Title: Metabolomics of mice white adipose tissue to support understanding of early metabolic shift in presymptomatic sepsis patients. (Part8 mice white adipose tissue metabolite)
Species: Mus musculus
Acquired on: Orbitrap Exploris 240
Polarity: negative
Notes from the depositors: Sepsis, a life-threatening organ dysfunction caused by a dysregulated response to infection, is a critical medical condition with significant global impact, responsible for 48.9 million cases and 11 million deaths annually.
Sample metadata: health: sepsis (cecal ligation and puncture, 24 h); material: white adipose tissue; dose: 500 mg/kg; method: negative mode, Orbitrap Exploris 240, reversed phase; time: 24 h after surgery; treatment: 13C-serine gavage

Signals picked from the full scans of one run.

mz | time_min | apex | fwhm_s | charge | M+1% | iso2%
238.858 | 1.82 | 4.9e4 | 12 | - | - | -
197.890 | 1.82 | 4.8e4 | 17 | - | - | -
153.900 | 1.82 | 4.3e4 | 12 | - | - | -
240.855 | 1.82 | 3.5e4 | 12 | - | - | -
210.950 | 1.82 | 3.4e4 | 23 | - | - | -
308.864 | 1.82 | 3.4e4 | 18 | - | - | -
346.865 | 1.82 | 3.3e4 | 112 | - | - | -
260.994 | 1.83 | 1.1e5 | 3 | - | - | -
185.845 | 1.83 | 5.8e4 | 12 | - | - | -
262.002 | 1.83 | 4.4e4 | 3 | - | - | -
297.827 | 1.83 | 3.3e4 | 41 | - | - | -
334.864 | 1.83 | 3.2e4 | 19 | - | - | -
231.871 | 1.85 | 8.3e4 | 41 | - | - | -
150.983 | 1.85 | 3.0e4 | 18 | - | - | -
307.856 | 1.87 | 1.4e5 | 39 | - | - | -
416.797 | 1.87 | 3.0e4 | 27 | - | - | -
179.981 | 1.88 | 3.5e4 | 43 | - | - | -
482.790 | 1.88 | 3.3e4 | 18 | - | - | -
285.909 | 1.88 | 3.1e4 | 40 | - | - | -
323.029 | 1.89 | 8.4e4 | 3 | - | - | -
453.786 | 1.91 | 6.3e4 | 28 | - | - | -
239.903 | 1.93 | 1.4e5 | 41 | - | - | -
256.955 | 1.93 | 8.9e4 | 18 | - | - | -
326.830 | 1.93 | 7.7e4 | 18 | - | - | -
257.914 | 1.93 | 6.8e4 | 37 | - | - | -
189.858 | 1.93 | 5.8e4 | 13 | - | - | -
248.887 | 1.93 | 4.1e4 | 12 | - | - | -
484.789 | 1.93 | 3.0e4 | 26 | - | - | -
128.035 | 1.94 | 3.4e4 | 4 | - | - | -
212.882 | 1.96 | 4.5e4 | 17 | - | - | -
211.918 | 1.96 | 3.4e4 | 22 | - | - | -
317.937 | 1.97 | 1.4e5 | 4 | 1 | 13 | 61
327.966 | 1.97 | 7.7e4 | 4 | - | - | -
337.994 | 1.97 | 5.1e4 | 3 | - | - | -
328.829 | 1.97 | 3.8e4 | 26 | - | - | -
329.962 | 1.97 | 3.3e4 | 3 | - | - | -
221.947 | 1.98 | 5.0e4 | 25 | - | - | -
141.913 | 2.00 | 5.0e4 | 38 | - | - | -
275.880 | 2.00 | 4.8e4 | 42 | - | - | -
285.853 | 2.00 | 3.8e4 | 16 | - | - | -
228.960 | 2.02 | 3.2e4 | 19 | - | - | -
338.859 | 2.03 | 7.0e4 | 31 | - | - | -
320.886 | 2.06 | 2.9e4 | 28 | - | - | -
99.926 | 2.08 | 1.3e5 | 3 | - | - | -
187.978 | 2.09 | 1.2e5 | 3 | - | - | -
227.937 | 2.09 | 9.8e4 | 4 | - | - | -
229.952 | 2.09 | 8.7e4 | 4 | - | - | -
169.899 | 2.09 | 7.1e4 | 6 | - | - | -
225.915 | 2.09 | 5.8e4 | 6 | - | - | -
273.901 | 2.09 | 4.4e4 | 5 | - | - | -
196.957 | 2.09 | 4.3e4 | 4 | - | - | -
185.963 | 2.09 | 3.7e4 | 3 | - | - | -
143.952 | 2.09 | 3.3e4 | 8 | - | - | -
217.883 | 2.09 | 3.3e4 | 5 | - | - | -
234.915 | 2.09 | 2.9e4 | 4 | - | - | -
186.046 | 2.11 | 1.6e5 | 3 | - | - | -
346.880 | 2.11 | 1.5e5 | 4 | - | - | -
256.911 | 2.11 | 1.4e5 | 5 | - | - | -
259.910 | 2.11 | 1.4e5 | 5 | - | - | -
188.949 | 2.11 | 1.2e5 | 4 | - | - | -
334.880 | 2.11 | 1.0e5 | 6 | - | - | -
377.898 | 2.11 | 9.0e4 | 4 | - | - | -
180.917 | 2.11 | 8.7e4 | 4 | - | - | -
232.976 | 2.11 | 8.6e4 | 3 | - | - | -
229.972 | 2.11 | 8.6e4 | 3 | - | - | -
420.916 | 2.11 | 8.3e4 | 3 | 1 | 28 | -
268.978 | 2.11 | 8.0e4 | 3 | - | - | -
258.909 | 2.11 | 7.7e4 | 5 | - | - | -
332.900 | 2.11 | 7.5e4 | 4 | - | - | -
144.959 | 2.11 | 6.7e4 | 4 | - | - | -
179.928 | 2.11 | 6.2e4 | 7 | - | - | -
203.014 | 2.11 | 6.0e4 | 3 | - | - | -
115.021 | 2.11 | 5.7e4 | 3 | - | - | -
367.869 | 2.11 | 5.6e4 | 4 | - | - | -
392.885 | 2.11 | 5.4e4 | 4 | - | - | -
189.957 | 2.11 | 4.9e4 | 5 | - | - | -
267.944 | 2.11 | 4.8e4 | 3 | - | - | -
410.887 | 2.11 | 3.8e4 | 3 | - | - | -
218.920 | 2.11 | 3.6e4 | 5 | - | - | -
535.830 | 2.11 | 3.5e4 | 3 | - | - | -
306.936 | 2.11 | 3.1e4 | 3 | - | - | -
324.851 | 2.11 | 2.9e4 | 4 | - | - | -
342.887 | 2.11 | 2.9e4 | 6 | - | - | -
223.918 | 2.12 | 1.5e5 | 6 | - | - | -
260.909 | 2.12 | 1.4e5 | 5 | - | - | -
233.947 | 2.12 | 1.2e5 | 6 | 1 | 9 | -
261.910 | 2.12 | 7.7e4 | 5 | - | - | -
171.896 | 2.12 | 5.0e4 | 5 | - | - | -
336.880 | 2.12 | 3.9e4 | 5 | - | - | -
537.808 | 2.12 | 3.9e4 | 6 | 1 | 35 | -
204.993 | 2.12 | 2.8e4 | 5 | - | - | -
422.896 | 2.13 | 6.1e4 | 5 | - | - | -
412.867 | 2.13 | 3.8e4 | 5 | - | - | -
379.877 | 2.14 | 8.5e4 | 7 | 1 | 12 | 32
369.848 | 2.15 | 6.5e4 | 5 | - | - | -
257.819 | 2.18 | 7.8e4 | 49 | - | - | -
265.851 | 2.18 | 5.6e4 | 111 | - | - | -
267.848 | 2.18 | 3.7e4 | 54 | - | - | -
210.950 | 2.18 | 2.9e4 | 32 | - | - | -
197.808 | 2.22 | 1.3e5 | 36 | - | - | -
